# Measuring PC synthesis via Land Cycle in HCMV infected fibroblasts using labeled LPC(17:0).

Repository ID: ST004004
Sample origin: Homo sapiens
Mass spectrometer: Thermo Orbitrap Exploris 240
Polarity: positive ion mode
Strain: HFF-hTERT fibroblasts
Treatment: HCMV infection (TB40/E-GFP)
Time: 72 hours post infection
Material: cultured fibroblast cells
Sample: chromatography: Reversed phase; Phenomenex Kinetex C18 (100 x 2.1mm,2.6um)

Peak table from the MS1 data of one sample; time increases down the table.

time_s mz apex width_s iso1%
795 1042.9735 3.1e5 8 84
795 998.9470 2.1e5 7 -
795 963.8356 1.4e5 8 57
795 926.8229 1.0e5 5 48
797 869.7934 7.8e5 6 64
797 920.8646 5.0e5 6 73
797 1004.9582 3.7e5 6 81
797 934.9158 3.4e5 6 74
797 925.8949 1.4e5 6 65
797 925.8209 1.2e5 6 -
797 1009.9894 1.0e5 6 62
797 847.8113 8.6e4 8 54
798 729.6522 3.4e5 5 52
798 724.6969 2.6e5 5 62
798 906.8851 1.8e5 6 74
798 1374.1809 9.4e4 16 -
798 808.7907 3.0e5 5 65
798 369.3516 2.3e5 8 33
800 946.8797 4.6e5 7 69
800 1030.9734 2.9e5 6 89
800 951.8360 1.0e5 7 68
801 902.8540 2.9e5 11 61
801 986.9478 2.2e5 11 73
801 907.8093 1.5e5 10 63
803 974.9470 7.0e5 6 64
803 890.8534 6.4e5 7 61
803 895.8091 3.0e5 7 68
803 985.8981 2.2e5 14 -
803 1032.9809 1.1e5 6 36
803 1068.9898 1.0e5 7 73
803 1375.1897 1.0e5 15 84
803 857.7934 7.3e5 6 59
803 978.9417 4.6e5 5 90
803 922.9154 3.6e5 5 71
803 950.9097 2.9e5 5 78
803 894.8846 1.9e5 4 59
803 750.7125 1.8e5 6 73
803 964.9240 1.4e5 5 79
803 1057.9930 1.3e5 8 48
803 1373.1775 1.1e5 18 -
804 913.8194 6.9e5 5 69
804 565.5547 2.2e5 4 40
804 755.6680 1.2e5 6 61
805 972.8952 2.6e5 9 91
805 835.8085 1.3e5 4 59
805 1056.9889 1.4e5 9 -
805 929.7937 9.2e4 6 78
805 1012.9625 8.4e4 9 68
807 928.8691 1.2e5 8 64
807 916.8690 1.7e5 10 67
807 1000.9626 1.6e5 9 70
807 974.9044 1.1e5 9 -
807 921.8249 9.2e4 9 62
808 940.8375 8.5e4 6 -
808 962.9470 7.9e5 6 69
808 878.8533 7.7e5 6 62
808 883.8086 4.2e5 6 59
808 934.8801 3.7e5 6 82
808 1018.9737 2.5e5 6 92
808 939.8361 8.2e4 6 -
809 920.9007 8.9e4 6 66
811 743.6676 8.6e4 4 44
812 776.7282 2.9e5 5 60
812 1044.9891 2.7e5 8 88
812 961.8988 3.7e5 9 46
812 860.8222 2.7e5 5 55
812 781.6835 1.7e5 5 64
813 965.8511 1.2e5 8 81
814 960.8952 5.0e5 9 -
814 904.8690 3.9e5 8 64
815 988.9630 3.6e5 8 69
815 909.8246 1.8e5 8 65
815 1401.2086 8.6e4 19 113
816 950.9471 5.2e5 4 58
816 866.8533 4.0e5 4 66
816 871.8089 2.2e5 4 64
816 1072.0087 2.1e5 6 39
816 1071.0053 1.9e5 7 -
816 922.8799 1.5e5 5 73
816 936.9317 1.2e5 4 66
816 1006.9744 1.1e5 4 82
816 441.2976 8.3e4 577 -
817 986.9105 3.8e5 9 75
819 948.8956 1.6e5 8 85
819 976.9628 4.2e5 6 63
819 892.8692 3.2e5 8 67
819 1032.9892 1.3e5 7 -
819 930.8849 1.0e5 8 -
819 1014.9788 8.0e4 8 -
820 897.8237 1.7e5 7 74
821 1033.9935 1.1e5 7 -
821 922.8558 1.1e5 5 66
822 1006.9513 1.0e5 5 83
822 974.9105 2.2e5 8 94
822 1059.0047 1.5e5 7 102
824 918.8844 2.4e5 8 69
824 1002.9781 2.1e5 8 -
824 836.8220 6.9e5 5 61
824 752.7282 6.2e5 5 58
824 757.6835 5.8e5 5 59
824 369.3516 3.6e5 5 36
824 822.8066 1.5e5 5 60
824 794.7749 9.2e4 4 53
825 923.8386 9.2e4 7 76
825 948.8735 8.7e4 4 -
826 1003.9816 1.4e5 8 41
827 1000.9262 1.2e5 6 73
827 885.8243 1.2e5 4 54
827 964.9627 2.3e5 4 74
827 880.8690 2.2e5 4 57
827 936.8956 1.5e5 6 76
827 1020.9899 9.9e4 5 100
829 778.7437 1.8e5 6 61
829 783.6991 1.2e5 6 -
830 862.8342 8.7e4 4 77
831 906.8846 2.8e5 6 67
831 990.9785 2.8e5 6 70
831 962.9104 2.4e5 8 84
831 1047.0049 1.8e5 6 78
831 911.8388 1.3e5 6 60
834 988.9259 2.7e5 8 -
834 1016.9942 1.1e5 8 -
834 990.9350 9.5e4 6 -
835 932.9010 1.3e5 7 67
836 989.9298 2.1e5 8 -
836 1073.0207 1.7e5 7 73
836 1017.9971 8.9e4 7 34
837 766.7439 1.1e5 6 52
837 850.8376 1.0e5 6 77
837 771.6995 9.8e4 4 58
837 1014.9421 8.6e4 8 90
838 894.8847 1.2e5 5 56
839 978.9789 1.4e5 4 68
842 1004.9941 1.5e5 7 77
843 920.9001 1.6e5 6 61
843 976.9266 9.7e4 6 76
845 1002.9419 8.3e4 6 74
846 890.8901 4.4e5 6 68
846 946.9166 1.2e5 6 62
846 1031.0099 1.1e5 6 70
848 759.6991 1.4e5 4 51
848 838.8378 1.6e5 5 65
849 369.3516 2.8e5 5 30
850 864.8531 5.5e5 4 60
850 780.7595 4.5e5 5 58
850 785.7148 3.3e5 5 71
850 992.9941 1.1e5 5 63
850 908.9009 1.0e5 4 67
851 964.9257 9.5e4 6 69
851 850.8378 9.4e4 5 69
854 1019.0096 1.0e5 6 83
854 934.9158 1.0e5 6 64
854 990.9413 9.8e4 7 81
865 765.6165 1.2e5 3 55
871 1281.0524 1.8e5 4 77
872 866.8689 9.0e4 5 80
872 787.7305 8.0e4 5 55
875 369.3516 9.0e4 6 -
885 1263.1873 1.0e5 5 86
912 1331.2495 2.1e5 4 108
935 1400.3159 1.1e5 4 46
953 592.4629 1.4e5 492 22
988 526.3163 1.7e5 451 -
989 764.5744 2.5e5 372 -
995 506.4203 8.2e4 9 -
1000 497.3817 1.0e5 123 -
1028 453.2248 1.8e5 458 -
1030 572.4884 1.2e5 191 -
1030 548.3582 1.0e5 262 -
1030 306.2769 8.3e4 96 -
1033 469.2196 1.8e5 415 -
1037 427.1727 3.3e5 442 -
1037 503.3561 1.3e5 340 -
1037 467.1651 1.0e5 391 -
1037 675.5534 8.1e4 182 -
1038 423.2139 4.2e5 534 -
1038 409.1622 1.7e5 473 -
1040 471.2141 1.8e5 455 -
1044 381.1674 5.8e5 483 -
1044 400.1813 5.0e5 434 -
1045 442.2282 3.0e5 449 -
1046 558.4220 8.1e4 200 -
1048 451.3614 8.2e4 89 -
1050 656.5825 3.6e5 392 -
1050 437.2728 2.1e5 473 -
1050 479.3198 1.6e5 420 -
1050 700.6354 1.2e5 221 -
1052 424.2175 1.3e5 458 -
1052 754.6921 3.0e5 220 50
1052 782.7234 1.7e5 133 -
1052 629.5546 1.6e5 288 -
1052 428.1761 9.1e4 222 -
1053 404.2068 2.7e5 627 -
1053 490.2281 2.1e5 398 -
1053 498.3999 1.1e5 366 -
1054 484.2691 4.3e5 592 -
1055 479.3925 1.9e5 40 -
1055 783.7268 9.5e4 92 -
1057 489.2247 6.0e5 478 -
1057 209.1172 4.5e5 600 -
1059 531.2717 1.2e5 393 -
1061 484.1555 1.3e5 162 -
1061 657.5856 1.4e5 189 -
1061 810.7546 8.0e4 72 58
1062 442.2948 1.2e5 376 -
1062 725.3662 8.9e4 185 -
1072 727.6637 2.4e5 346 -
1072 521.3667 1.7e5 350 -
1072 644.5733 1.6e5 260 -
1073 502.3527 3.5e5 401 -
1073 672.6046 1.5e5 270 17
1073 419.2432 1.5e5 330 -
1073 521.4393 8.3e4 69 -
1073 600.5199 2.8e5 372 42
1073 683.3190 1.4e5 290 -
1074 441.2248 1.1e6 495 -
1074 398.3629 2.3e5 470 -
1074 712.6451 1.3e5 236 -
1075 569.3667 1.6e5 348 -
1081 422.2174 1.9e5 413 -
1082 464.2643 1.4e5 510 36
1083 528.4107 1.4e5 481 -
1084 457.1364 8.5e4 187 -
1086 572.4369 1.5e5 481 -
1086 616.4632 1.2e5 389 -
1089 478.3891 5.8e5 374 -
1089 568.3633 4.2e5 417 -
1089 628.5511 3.5e5 408 -
1089 483.2717 2.9e5 516 -
1089 562.4103 2.8e5 249 28
1089 520.4359 2.5e5 330 -
1089 610.4102 1.5e5 67 32
1089 516.3320 1.0e5 177 -
1089 685.6165 9.3e4 176 -
1090 394.2226 1.1e6 628 25
1090 376.2119 8.4e5 675 25
1090 358.2013 7.7e5 712 27
1090 436.2694 7.1e5 626 -
1090 478.3164 5.3e5 468 -
1090 520.3632 4.7e5 371 -
1090 418.2589 4.4e5 680 -
1090 460.3058 2.2e5 417 38
1090 485.2727 1.5e5 515 -
1090 488.3007 1.1e5 370 -
1091 550.3525 1.8e5 408 42
1113 382.1708 1.5e5 410 -
1132 401.1839 8.4e4 379 -
1141 377.1961 8.9e4 372 -
1146 564.4318 1.5e5 536 -
1174 450.3578 2.5e5 390 -
1186 454.3740 8.3e4 348 -
1203 535.3969 2.4e5 556 -
1218 684.6137 2.1e5 358 -
1218 619.4908 2.1e5 548 51
1219 413.2663 6.7e5 582 -
1219 674.5051 8.1e4 224 -
1226 536.4002 9.0e4 127 -
1268 591.4595 3.3e5 561 -
1268 750.5587 9.9e4 8 -
1282 563.4285 3.8e5 547 -
1283 647.5222 1.2e5 492 -
1286 474.0711 9.9e4 222 -
1292 363.1568 1.1e5 532 -
1304 586.4526 1.3e5 371 -
1305 358.3681 1.1e5 342 -
1305 513.8426 8.5e4 77 -
1309 310.0086 9.0e4 37 -
1310 295.9566 1.4e5 23 -
1311 520.3334 9.5e4 5 -
1311 564.3589 8.8e4 6 -
1313 414.2701 1.8e5 570 14
1313 445.2334 1.5e5 8 28
1315 765.6167 1.2e5 3 -
1316 278.2454 1.3e5 500 20
1316 692.8354 1.1e5 11 -
1316 497.3819 8.1e4 11 41
1316 488.8728 8.0e4 14 -
1317 362.9264 1.6e5 13 -
1317 760.8227 8.5e4 12 -
1317 624.8478 8.4e4 13 -
1318 430.9139 4.2e5 13 7
1318 498.9014 2.2e5 13 9
1318 566.8889 2.4e5 11 12
1318 634.8765 2.2e5 10 9
1318 608.8772 8.9e4 13 -
1319 226.9515 3.7e5 15 -
1319 702.8640 2.4e5 11 12
1319 770.8515 1.7e5 10 -
1319 838.8386 1.5e5 10 19
1319 379.1308 8.0e4 16 -
1320 540.8896 9.1e4 13 -
1332 594.1608 9.6e4 4 -
1338 765.6170 3.6e5 3 41
1338 779.6327 2.5e5 3 51
1338 760.5858 2.1e5 3 47
1338 774.6014 1.5e5 3 46
1338 786.6017 1.0e5 3 -
1338 746.5699 8.3e4 3 -
1349 760.5856 5.2e5 6 -
1349 774.6013 2.5e5 6 -
1349 780.6360 1.9e5 5 -
1349 786.6014 1.9e5 5 -
1349 777.6167 1.2e5 5 -
1349 788.6169 1.0e5 6 -
1350 765.6169 8.4e5 5 44
1350 779.6326 4.3e5 5 -
1350 761.5891 2.9e5 5 27
1350 746.5700 2.5e5 5 51
1350 772.5857 2.1e5 5 50
1350 758.5701 1.9e5 5 52
1350 751.6013 1.9e5 5 48
1350 775.6046 1.6e5 5 -
1350 732.5542 1.5e5 4 58
1350 787.6039 1.5e5 3 -
1350 763.6012 1.3e5 5 57
1350 789.6188 1.2e5 5 -
1350 703.5752 9.2e4 3 33
1350 744.5547 8.9e4 4 46
1412 350.8925 9.2e4 88 -
1418 282.9050 8.7e4 89 -
1589 274.2740 9.4e4 15 -
1590 436.2694 2.8e5 84 -
1591 484.2690 2.1e5 83 34
1591 404.2068 1.4e5 86 -
1592 489.2247 1.7e5 84 -
1593 277.1798 8.1e4 32 -
1594 358.2013 3.9e5 85 -
1597 418.2588 2.7e5 21 33
1597 466.2587 1.6e5 21 34
1597 221.1172 8.7e4 23 -
1598 478.3163 3.1e5 16 33
1598 660.4896 1.0e5 10 39
1599 423.2139 1.8e5 82 30
1599 483.2716 1.6e5 14 -
1599 526.3163 1.4e5 20 32
1599 616.4631 1.0e5 16 -
1600 471.2141 8.8e4 22 46
1601 572.4368 1.2e5 14 -
1601 528.4106 1.2e5 21 -
1602 586.4524 1.2e5 16 37
1602 484.3844 1.1e5 13 24
1603 542.4262 1.2e5 20 39
1603 630.4788 1.1e5 11 35
1603 498.3999 1.1e5 18 -
1603 658.5101 8.2e4 15 -
1604 440.3582 8.6e4 15 -
1606 403.2326 1.1e5 16 29
1607 512.4156 8.2e4 18 36
1608 614.4837 1.1e5 13 -
1608 475.2972 1.4e5 11 43
1608 765.6165 8.3e4 4 -
1610 358.3680 1.7e5 12 26
1610 497.2791 8.4e4 9 -
1611 570.4575 1.5e5 12 38
1611 628.4992 9.1e4 11 -
1611 500.3943 2.6e5 12 42
1612 482.4051 1.3e5 16 28
1612 584.4728 1.2e5 11 36
1612 438.3789 1.2e5 14 30
1613 526.4312 1.7e5 14 35
1614 540.4469 1.1e5 13 -
1614 496.4208 1.0e5 14 -
1614 251.0468 8.6e4 17 -
1618 622.5153 8.8e4 7 -
1620 353.2663 1.5e5 15 -
1620 313.2737 1.1e5 16 31
1623 278.2454 2.7e5 20 21
1624 398.3630 3.7e5 16 27
1624 420.3448 8.9e4 15 -
1629 568.3633 8.0e4 79 33
1632 395.2259 9.5e4 71 -
1633 306.2768 2.4e5 14 21
1633 483.3468 9.8e4 10 -
1634 394.2225 3.9e5 85 -
1635 341.3050 1.6e5 10 -
1635 359.3157 1.2e5 10 -
1637 381.2977 3.1e5 11 22
1640 502.3526 9.0e4 78 -
1644 381.1673 1.7e5 69 -
1645 399.1779 4.1e5 83 -
1647 478.3890 1.1e6 12 -
1647 441.2248 2.7e5 87 -
1647 464.3733 2.5e5 14 32
1647 451.3612 1.7e5 13 18
1647 429.2402 1.2e5 11 -
1647 280.1624 8.6e4 13 -
1648 435.3218 1.6e5 11 23
1648 804.5463 1.2e5 8 -
1648 558.4727 1.1e5 46 47
1649 415.2727 1.3e5 11 -
1650 479.3925 3.4e5 12 18
1650 371.3156 2.9e5 11 24
1650 400.1813 1.2e5 64 -
1650 359.2047 1.0e5 86 -
1650 490.3889 8.8e4 9 -
1650 437.2728 8.8e4 83 -
1651 279.1591 5.4e5 12 -
1651 450.3578 5.4e5 11 -
1651 376.2119 3.3e5 91 28
1651 803.5427 1.8e5 9 -
